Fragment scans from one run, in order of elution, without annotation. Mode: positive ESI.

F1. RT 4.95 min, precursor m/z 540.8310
- over 70%: 274.2005, 364.1907, 397.3074, 409.7968, 463.5078, 499.8103, 510.2780, 532.8210
- 30 to 70%: 137.0490, 153.1018, 170.1188, 182.1111, 220.1762, 240.0676, 267.0130, 289.1653, 317.0048, 326.1435, 351.1904, 406.2368, 467.8231, 480.2214

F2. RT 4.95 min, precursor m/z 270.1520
- over 70%: 252.1728
- 30 to 70%: 79.0683, 91.0535, 93.9784, 107.0832, 114.0601, 133.0685, 143.1320, 210.1321, 211.1403, 215.1676, 220.0394, 223.1068, 224.1305, 227.1558
- 10 to 30%: 95.0705, 147.0850, 149.0808, 151.0766, 159.0797, 182.1557, 229.1822

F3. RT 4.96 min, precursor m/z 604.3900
- over 70%: 211.1503, 365.1856, 562.2704
- 30 to 70%: 129.1060, 149.0659, 203.1366, 285.1462, 311.1902, 317.1528, 365.2360, 392.0978, 411.2990, 412.2778, 423.0159, 506.2892, 511.3794, 526.3129, 527.3201, 558.7661, 564.3250, 586.2469, 586.8377

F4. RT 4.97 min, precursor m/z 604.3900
- over 70%: 245.1607, 310.0612, 499.3047
- 30 to 70%: 70.0618, 98.0617, 143.0844, 229.1569, 327.1367, 350.1897, 365.1907, 376.7929, 379.2648, 384.1929, 415.0302, 418.9497, 421.2423, 492.9154, 494.4198, 540.5081, 544.2042, 569.2854, 588.2000

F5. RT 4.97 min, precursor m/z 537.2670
- over 70%: 114.0901, 346.1891, 511.2998
- 30 to 70%: 175.0769, 184.1104, 192.1154, 197.1408, 208.0334, 255.1055, 258.8439, 264.1651, 268.0841, 288.1180, 293.1660, 335.0891, 432.7287, 436.1026, 437.0881, 448.3250, 464.8430, 493.2691, 529.7115

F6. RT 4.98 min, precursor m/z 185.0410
- over 70%: 167.0593
- 30 to 70%: 140.0484
- 10 to 30%: 130.0655, 168.0630, 170.1023
- up to 10%: 55.0495, 81.9649, 98.9634, 99.9652, 103.0532, 106.0659, 114.0315, 124.9037, 128.0582, 129.0688, 130.0747, 130.0802, 131.0789, 154.0625, 165.0506, 168.0787, 169.0687

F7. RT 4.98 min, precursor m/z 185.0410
- over 70%: 167.0653
- 30 to 70%: 140.0480, 167.0578, 168.0760
- 10 to 30%: 84.9557, 84.9652, 98.9674, 130.0748, 140.0546, 185.0443
- up to 10%: 79.0489, 81.9588, 91.0532, 129.0765, 130.0697, 141.0545, 143.0732, 143.9012, 166.0574, 167.1667, 170.1037, 171.1094

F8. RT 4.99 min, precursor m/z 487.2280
- over 70%: 352.2679, 371.2432, 416.2571
- 30 to 70%: 184.1230, 299.0610, 343.2354, 351.2596, 367.2090, 376.1035, 410.2722, 416.7808, 424.2823, 425.2567, 428.9555, 430.2178, 431.1587, 456.7325, 469.2153, 469.2320, 469.2519, 469.3196
- 10 to 30%: 144.0695

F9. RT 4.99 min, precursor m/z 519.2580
- over 70%: 279.9756
- 30 to 70%: 95.0843, 112.1232, 117.1350, 120.0886, 223.0956, 235.0949, 249.0399, 255.1263, 305.0551, 317.1332, 324.7317, 330.0472, 373.2328, 374.3028, 390.2757, 447.8171, 456.2053, 461.3167, 491.3060, 496.8024, 499.3540

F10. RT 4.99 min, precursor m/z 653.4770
- over 70%: 365.1963, 653.4710
- 30 to 70%: 125.0648, 227.1703, 237.1042, 351.1870, 365.2093, 380.2566, 397.3106, 398.6891, 413.3365, 436.7713, 454.3286, 465.2726, 470.3788, 481.1885, 522.4036, 523.3884, 532.1980, 604.7017, 634.3864, 637.4548

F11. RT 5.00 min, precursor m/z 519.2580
- over 70%: 214.1733, 324.7681, 454.8342, 477.2820, 480.9911, 501.3379
- 30 to 70%: 133.0918, 275.1939, 297.0497, 301.1227, 324.7583, 337.6678, 341.0943, 349.1771, 378.1278, 384.8447, 388.2476, 388.7860, 398.2753, 428.2341, 440.7842, 497.3207

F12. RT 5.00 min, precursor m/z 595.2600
- over 70%: 365.1891
- 30 to 70%: 152.0865, 174.0322, 295.1676, 458.1357, 551.3046, 590.0765
- 10 to 30%: 153.0678, 174.0265, 207.0550, 281.8608, 288.1486, 305.1382, 335.0135, 347.1492, 359.0962, 363.2613, 395.2098, 398.0847, 408.2726, 422.9667, 562.0842

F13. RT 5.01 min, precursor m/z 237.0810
- over 70%: 107.0828
- 30 to 70%: 83.9776, 112.1184, 114.0928, 116.0411, 119.0206, 130.0656, 139.0097, 155.9448, 157.1094, 182.0970, 196.1063, 208.1112, 208.1229, 219.1198, 220.1189, 222.1338, 223.1426
- 10 to 30%: 108.9603, 111.0435, 194.0778, 209.0411

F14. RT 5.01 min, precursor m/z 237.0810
- over 70%: 223.1340
- 30 to 70%: 105.0689, 119.0847, 137.0484, 145.0945, 145.9889, 149.9077, 151.0629, 155.0714, 195.1242
- 10 to 30%: 90.0201, 108.0803, 110.0036, 112.1136, 119.0932, 127.0569, 133.1001, 145.1258, 149.0231, 157.0872, 197.1245, 209.1221

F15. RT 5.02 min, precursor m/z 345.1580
- over 70%: 264.0505, 300.0708
- 30 to 70%: 134.0921, 137.0727, 139.0887, 155.1053, 155.1237, 184.1327, 215.1372, 234.0845, 235.1361, 256.1304, 264.2279, 274.0375, 286.1767, 287.1479, 302.6975, 304.1628, 328.0779, 328.2520
- 10 to 30%: 141.0482, 157.1026

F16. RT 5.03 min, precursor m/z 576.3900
- over 70%: 133.0812, 513.1921, 554.3844
- 30 to 70%: 125.0430, 133.0922, 227.1786, 249.0724, 250.0814, 270.1675, 306.1724, 327.0490, 347.0386, 392.1490, 404.2188, 425.0548, 441.1028, 443.8173, 482.7415, 508.7350, 518.8049, 554.4042, 560.0012

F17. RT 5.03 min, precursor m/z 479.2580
- over 70%: 162.1051, 210.1551, 279.1991
- 30 to 70%: 104.1074, 228.1600, 253.0612, 262.0672, 274.0713, 286.1950, 288.1623, 301.7048, 312.1282, 317.1801, 322.2488, 325.1380, 363.1884, 366.1605, 385.0374, 407.2991, 426.2162, 458.5080, 465.7905

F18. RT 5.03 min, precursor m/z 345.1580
- over 70%: 116.0720, 245.1797, 286.0435, 287.1544, 299.0916
- 30 to 70%: 99.0802, 152.1120, 155.1023, 161.0962, 196.1443, 210.1214, 210.1777, 215.1293, 215.1392, 242.0511, 243.1021, 254.1579, 274.1852, 300.2423, 302.1830, 316.1724
- 10 to 30%: 128.8694

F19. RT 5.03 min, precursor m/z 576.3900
- over 70%: 491.0024
- 30 to 70%: 89.0600, 133.0837, 148.0717, 365.2254, 405.2742, 449.3296, 554.8742
- 10 to 30%: 85.0669, 103.0399, 121.1024, 177.1092, 180.0891, 224.0685, 270.2065, 289.0947, 298.0995, 320.2036, 369.7454, 423.8038, 444.9034, 525.8237

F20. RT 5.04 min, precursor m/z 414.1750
- over 70%: 414.1721
- 30 to 70%: 132.0921, 150.0555, 170.1190, 182.1562, 212.1597, 223.9729, 235.1363, 255.1246, 281.1330, 286.1889, 325.1989, 338.1052, 369.1753
- 10 to 30%: 105.0177, 114.0991, 125.0937, 165.0881, 165.0952, 167.0142, 269.1849, 333.8474

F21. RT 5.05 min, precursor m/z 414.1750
- over 70%: 396.2790
- 30 to 70%: 110.0658, 131.0352, 137.0464, 155.0856, 207.0652, 210.1548, 226.1323, 372.2702
- 10 to 30%: 115.0954, 137.0617, 149.1353, 165.0515, 184.0739, 205.0462, 210.9915, 253.1221, 277.1304, 281.0346, 301.1239, 352.1549, 352.2039

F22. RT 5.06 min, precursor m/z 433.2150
- over 70%: 433.2188
- 30 to 70%: 159.0795, 207.1581, 237.0900, 251.1588, 391.2002
- 10 to 30%: 80.0663, 91.0528, 112.1127, 114.0942, 179.0529, 197.1005, 219.1571, 225.0197, 273.0732, 278.1466, 329.0422, 346.1140, 350.2420, 351.0784, 359.7252, 390.2545

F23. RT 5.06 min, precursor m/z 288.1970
- over 70%: 170.1196
- 30 to 70%: 119.0940, 134.0697, 157.0586, 170.0935, 173.0611, 173.1227, 183.0755, 187.1232, 216.1339, 230.1616, 231.1337, 272.1768
- 10 to 30%: 95.0954, 98.0359, 116.0616, 137.0976, 147.1162, 164.0923, 195.0893, 200.1451, 225.0518

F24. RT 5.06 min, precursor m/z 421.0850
- over 70%: 229.0473
- 30 to 70%: 207.0661
- 10 to 30%: 149.0231, 207.0547, 208.0757, 305.1053, 378.2009
- up to 10%: 114.0948, 166.1243, 171.0016, 171.0122, 174.9760, 178.0897, 218.9805, 221.0143, 261.1091, 275.1272, 294.1830, 303.1221, 340.1889, 380.1763, 403.2112

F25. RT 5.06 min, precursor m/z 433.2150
- over 70%: 433.2182
- 30 to 70%: 243.1357, 365.1929, 377.2635, 391.1987
- 10 to 30%: 114.0936, 153.0476, 219.1598, 220.0225, 229.1387, 232.1136, 259.1338, 263.1169, 292.0982, 297.1641, 299.1371, 301.6770, 329.7277, 355.1598, 374.1723, 375.2104, 415.1769

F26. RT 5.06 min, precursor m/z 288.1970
- over 70%: 173.1373, 206.1560, 271.1983
- 30 to 70%: 107.0833, 107.0913, 161.1312, 169.1048, 211.0828, 212.1318, 243.1815, 249.1848, 277.1035
- 10 to 30%: 106.0871, 132.0540, 134.1079, 160.9898, 176.1062, 201.1473, 207.0095, 229.1640, 230.1687, 245.1767

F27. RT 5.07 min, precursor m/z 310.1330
- over 70%: 223.0747, 251.1267, 270.9876, 275.2184
- 30 to 70%: 108.0884, 121.0234, 122.0409, 137.1026, 165.0890, 166.0685, 177.0979, 181.0914, 223.0625, 224.1358, 228.0995, 229.1063, 247.0520, 250.1195, 250.9196, 252.1429, 293.1744, 302.2091

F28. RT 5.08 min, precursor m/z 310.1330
- over 70%: 237.1069
- 30 to 70%: 83.0881, 131.0924, 167.0442, 194.0532, 205.0606, 275.2116, 275.2263, 292.1814, 293.1813
- 10 to 30%: 101.1187, 107.0856, 125.0973, 139.0749, 145.0635, 171.0638, 212.1637, 215.1269, 227.0664, 250.1313, 251.0844, 295.1606

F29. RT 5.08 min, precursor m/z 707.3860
- over 70%: 365.1924
- 10 to 30%: 247.1022
- up to 10%: 269.1964, 323.1164, 366.1944, 366.2093, 372.1290, 408.1294, 448.1656, 450.3080, 452.2280, 464.9839, 472.8029, 548.6595, 605.1837, 608.2899, 609.7348, 633.1841, 647.3514, 654.2287, 665.2798, 691.3843

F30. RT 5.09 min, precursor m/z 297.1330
- over 70%: 215.0870
- 30 to 70%: 197.0771
- 10 to 30%: 113.0160, 155.0563, 216.0851
- up to 10%: 84.0870, 95.0850, 120.0778, 155.0481, 156.0575, 169.0812, 170.0815, 179.0542, 179.0646, 198.0705, 280.1742, 283.0560

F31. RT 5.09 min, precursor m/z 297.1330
- over 70%: 215.0845
- 30 to 70%: 197.0780
- 10 to 30%: 113.0149, 155.0563, 197.0695, 197.0906
- up to 10%: 95.0863, 96.0915, 113.0230, 127.0558, 140.9182, 142.0700, 151.0222, 155.0477, 169.0681, 170.0808, 198.0766, 216.0922, 238.1325, 279.1766, 286.0600

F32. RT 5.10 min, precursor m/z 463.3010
- over 70%: 291.1764, 381.2141, 413.1175, 419.1956, 419.2544
- 30 to 70%: 100.1135, 102.0584, 114.0965, 151.0714, 167.0827, 227.1373, 228.1614, 228.1815, 281.0557, 323.2379, 352.1809, 363.1070, 373.2146, 391.2944, 401.2512, 423.2402, 440.3788

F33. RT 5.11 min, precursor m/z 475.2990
- over 70%: 95.0559, 434.2176, 471.3690
- 30 to 70%: 100.1181, 147.0707, 177.0576, 177.1629, 185.0091, 251.1459, 290.0607, 292.0950, 332.1163, 333.2728, 338.2005, 348.2300, 358.0055, 381.1814, 388.2451, 436.7802, 457.2376, 458.2086, 458.2699

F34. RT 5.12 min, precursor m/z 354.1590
- over 70%: 267.1289
- 30 to 70%: 98.0993, 100.1154, 121.0611, 157.1880, 194.0600, 227.0930, 254.8633, 301.1497, 309.1087, 336.2108, 337.1862
- 10 to 30%: 112.1161, 163.1098, 196.0176, 223.0948, 228.1610, 233.0800, 245.0885, 250.9454, 281.1370, 337.2397

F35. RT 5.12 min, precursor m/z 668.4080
- over 70%: 229.1697, 386.1612, 514.5204, 661.9241
- 30 to 70%: 182.1007, 184.0739, 205.0425, 252.0758, 265.9823, 295.1721, 301.1078, 341.1020, 367.6785, 474.4812, 485.1302, 502.3035, 534.3130, 554.2369, 596.5802, 606.6197, 609.6792, 664.1112

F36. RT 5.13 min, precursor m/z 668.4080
- over 70%: 465.0015, 521.2641, 616.2917
- 30 to 70%: 220.0335, 301.8372, 365.1246, 367.1405, 379.1088, 402.2612, 434.2629, 457.1467, 468.3777, 477.1209, 501.3192, 565.8604, 581.0653, 626.2849, 629.2356, 632.7703, 640.9168, 650.7365, 662.3531

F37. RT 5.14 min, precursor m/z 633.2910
- over 70%: 241.1748, 357.1451, 502.3346, 523.8436, 581.2948, 587.2205
- 30 to 70%: 85.0773, 285.1018, 322.1683, 347.1587, 354.1834, 367.2893, 432.1214, 458.5247, 513.2737, 517.1493, 590.2049, 603.8017, 610.9407, 612.2761, 613.2206, 625.7001

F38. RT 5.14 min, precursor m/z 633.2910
- over 70%: 611.4376
- 30 to 70%: 99.0468, 291.1354, 388.9560, 412.9868, 426.0074, 427.5230, 456.1539, 526.2952, 570.8530, 598.5559, 629.1921
- 10 to 30%: 264.1402, 306.1732, 378.2413, 410.2273, 410.7282, 410.8892, 453.1223, 530.8830, 583.8167, 599.3382

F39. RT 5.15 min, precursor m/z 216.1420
- over 70%: 186.1310, 200.1456
- 30 to 70%: 121.0750, 129.0556, 139.0330, 158.0965, 159.1039, 172.1114, 174.1121
- 10 to 30%: 83.0870, 88.9521, 92.9494, 146.0940, 156.0966, 162.1254, 163.0124, 171.1019, 173.0887, 177.0816, 199.0768, 201.1507, 214.1648

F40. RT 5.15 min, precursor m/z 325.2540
- over 70%: 208.1690
- 30 to 70%: 208.1787
- 10 to 30%: 139.0901, 180.1745, 209.1705, 226.1765, 226.1887, 243.2083
- up to 10%: 123.0193, 131.0743, 134.0999, 145.0970, 173.1393, 181.1830, 182.1524, 198.1569, 207.0054, 225.1998, 237.1095, 252.9993, 263.2187, 307.1938

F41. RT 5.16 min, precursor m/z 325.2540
- over 70%: 208.1703
- 30 to 70%: 226.1789
- 10 to 30%: 180.1839, 243.2121
- up to 10%: 77.0410, 93.0691, 107.0917, 110.0548, 112.1162, 152.1476, 166.1271, 190.1637, 191.1498, 209.1557, 210.1462, 212.0640, 225.0744, 225.1950, 227.1819, 238.0821, 246.0987, 265.1056

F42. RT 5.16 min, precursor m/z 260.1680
- over 70%: 242.1868, 242.1955
- 30 to 70%: 179.1013, 200.1582
- 10 to 30%: 70.0690, 84.9614, 106.0667, 114.0586, 136.9279, 143.0869, 144.0800, 150.0300, 153.0699, 153.1188, 161.1110, 186.1114, 186.1279, 199.1129, 201.1028, 209.0540, 227.1709, 242.1104

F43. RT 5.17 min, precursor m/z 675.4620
- over 70%: 635.2132
- 30 to 70%: 589.1818, 658.1629
- 10 to 30%: 132.0663, 241.0550, 330.2692, 333.1682, 367.1281, 371.0446, 398.2083, 424.9995, 428.1624, 514.3350, 553.8513, 561.9763, 591.8525, 594.5845, 608.6726, 623.1500, 629.3063, 652.3502, 660.4724

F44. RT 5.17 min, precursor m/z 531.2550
- over 70%: 243.1831, 244.1255, 284.1315, 341.9657, 362.2104
- 30 to 70%: 83.0878, 232.0946, 265.0581, 271.1015, 288.2094, 295.0349, 322.0122, 335.1295, 372.1851, 380.1000, 391.1408, 405.6632, 429.0405, 444.9165, 452.3235, 495.2981, 522.2653

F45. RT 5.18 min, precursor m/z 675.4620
- over 70%: 635.2076
- 30 to 70%: 626.2565, 636.2283
- 10 to 30%: 114.0931, 167.0693, 198.0561, 276.9581, 377.1632, 412.7234, 413.1255, 417.2301, 424.3245, 434.4813, 435.0686, 479.2908, 524.2196, 555.0786, 559.2041, 576.8469, 611.3608, 645.4355, 666.7910

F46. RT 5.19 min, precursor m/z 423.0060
- over 70%: 405.2197
- 30 to 70%: 344.7232, 401.6945
- 10 to 30%: 81.0694, 114.0963, 129.0696, 195.1212, 207.1192, 215.1425, 237.0905, 265.1061, 267.1251, 274.2140, 287.2205, 295.1233, 343.2277, 354.1549, 365.1816, 365.2045, 373.1456, 376.1433, 387.2111

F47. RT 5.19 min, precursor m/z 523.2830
- over 70%: 317.1316
- 30 to 70%: 114.0927, 166.1201, 220.1086, 263.1491, 295.7051, 312.0772, 329.7310, 341.2433, 355.0408, 357.2902, 393.0257, 393.6795, 438.0548, 447.0448, 452.3086, 460.3451, 464.0397, 467.6609, 471.9743, 480.2412, 484.6836

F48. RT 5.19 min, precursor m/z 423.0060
- over 70%: 112.1126, 265.9476, 405.2234
- 30 to 70%: 96.0843, 107.0841, 145.1320, 152.0704, 224.1119, 231.1472, 237.1738, 245.9095, 271.1756, 280.0777, 282.9969, 300.0285, 300.1230, 324.1337, 343.0084, 349.1530, 364.1573, 387.2195, 411.1315

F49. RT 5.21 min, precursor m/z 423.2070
- over 70%: 312.8503
- 30 to 70%: 96.0847, 128.0719, 180.0721, 184.1245, 275.1074, 280.1151, 323.1835, 335.2064, 343.0859, 363.0986, 363.1964, 365.1904, 367.0756, 373.2145, 383.0982, 405.2267
- 10 to 30%: 114.0908, 276.0887, 313.7340, 347.1781, 369.1357

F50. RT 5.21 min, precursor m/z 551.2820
- over 70%: 112.1141
- 30 to 70%: 166.1152, 250.1485, 251.0859, 309.2274, 366.0666, 416.8123, 454.7914, 475.5703, 493.6608, 521.3673, 523.2617, 551.2787
- 10 to 30%: 115.0917, 442.1654, 469.1940, 477.3150, 478.8484, 485.2254, 493.1747, 523.9467, 533.8231

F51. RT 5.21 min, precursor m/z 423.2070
- over 70%: 199.1159, 365.2047, 405.2282
- 30 to 70%: 114.0914, 140.0722, 175.9582, 261.1234, 266.1231, 296.2268, 306.0813, 314.1853, 316.1607, 347.2065, 352.9343, 383.1304, 384.1927, 405.1833
- 10 to 30%: 125.0612, 174.1250, 210.1508, 222.0929, 235.1403

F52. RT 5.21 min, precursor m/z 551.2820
- over 70%: 108.0442, 112.1184, 185.1299, 299.1088, 407.2145, 415.0834, 461.8039, 489.2894, 509.2918
- 30 to 70%: 105.0196, 163.0795, 197.0421, 235.0904, 237.0835, 253.0535, 301.2015, 315.8655, 448.8426, 475.2768, 503.4530, 505.1367, 536.1532

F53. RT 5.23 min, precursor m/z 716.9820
- over 70%: 716.9923
- up to 10%: 127.0980, 204.0065, 223.0703, 289.0518, 289.1552, 301.0219, 335.0752, 553.8802, 563.5916, 565.2789, 566.8566, 610.0615, 613.3087, 630.2597, 660.9723, 675.4375, 680.9916, 690.7831, 701.4706, 707.6508, 708.6524

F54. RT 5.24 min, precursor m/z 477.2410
- over 70%: 395.1785, 406.0332, 436.2424
- 30 to 70%: 182.1637, 189.0387, 237.0331, 273.1863, 307.1601, 327.2763, 395.9834, 419.2151, 422.7604, 435.1929, 435.2216, 437.1019, 447.2407, 460.2686
- 10 to 30%: 202.1467, 231.1754, 350.2008, 377.1278, 419.0816

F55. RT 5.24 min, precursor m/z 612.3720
- over 70%: 612.3771
- 30 to 70%: 490.9266
- 10 to 30%: 167.0895, 285.1898, 286.1064, 347.1749, 413.1255, 423.1726, 511.1385, 517.8321, 529.9490, 543.2725, 603.4017
- up to 10%: 183.0594, 337.1324, 356.0981, 387.9661, 431.1730, 459.1437, 482.8252, 491.1259, 539.3675

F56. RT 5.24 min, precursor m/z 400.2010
- over 70%: 220.1183, 301.8072
- 30 to 70%: 145.0953, 150.0296, 167.1146, 173.1003, 191.1592, 208.9358, 238.1207, 249.1568, 259.0952, 306.1622, 315.1602, 323.2397, 334.0869, 351.0915, 360.2807, 383.1472, 384.1287
- 10 to 30%: 153.0556, 216.0412, 261.1385

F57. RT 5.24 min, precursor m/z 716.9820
- over 70%: 263.1453, 282.1809, 372.1663, 449.2431, 692.7996
- 30 to 70%: 257.0620, 318.1599, 400.1619, 447.9496, 465.2301, 532.2805, 542.4382, 571.3032, 579.3305, 580.1248, 608.4241, 609.5143, 612.1794, 657.3354, 658.0457, 667.3402, 698.9077

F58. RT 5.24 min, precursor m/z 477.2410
- over 70%: 243.1884, 447.2392
- 30 to 70%: 152.1184, 218.1015, 228.1588, 241.0711, 253.1107, 267.0375, 276.1618, 337.0025, 419.2243, 436.2443, 436.3242, 461.1663, 477.2390
- 10 to 30%: 95.0840, 121.0621, 308.1281, 437.0617, 447.2896, 447.7437, 450.3151

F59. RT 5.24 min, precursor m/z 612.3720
- over 70%: 113.0805, 491.2238, 576.7832
- 30 to 70%: 221.1259, 227.1266, 231.1613, 243.0779, 245.0963, 365.2176, 373.1236, 375.0846, 394.0497, 414.1980, 430.1981, 440.2210, 457.1441, 525.8098, 567.1384, 571.1768, 582.8212, 604.7302
- 10 to 30%: 396.7792

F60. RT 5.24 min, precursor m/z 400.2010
- over 70%: 220.1127
- 30 to 70%: 140.0512, 189.0627, 228.1778, 232.1747, 238.1228, 247.0818, 359.1363, 372.1802, 382.2450, 383.2448
- 10 to 30%: 121.1104, 126.0412, 182.1332, 185.1227, 229.1384, 239.1629, 302.0735, 315.2239, 317.0847, 319.1154, 370.1241

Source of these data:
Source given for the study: cover crops
Preparation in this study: Root exudates analyzed by UPLC coupled to Xevo G2-XS Q-TOF mass spectrometer in fast DDA mode.
Sample: material: root exudate
Data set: CoverCrop RootExudates LCMS/MS DDA
Tags: cover crops
Accession: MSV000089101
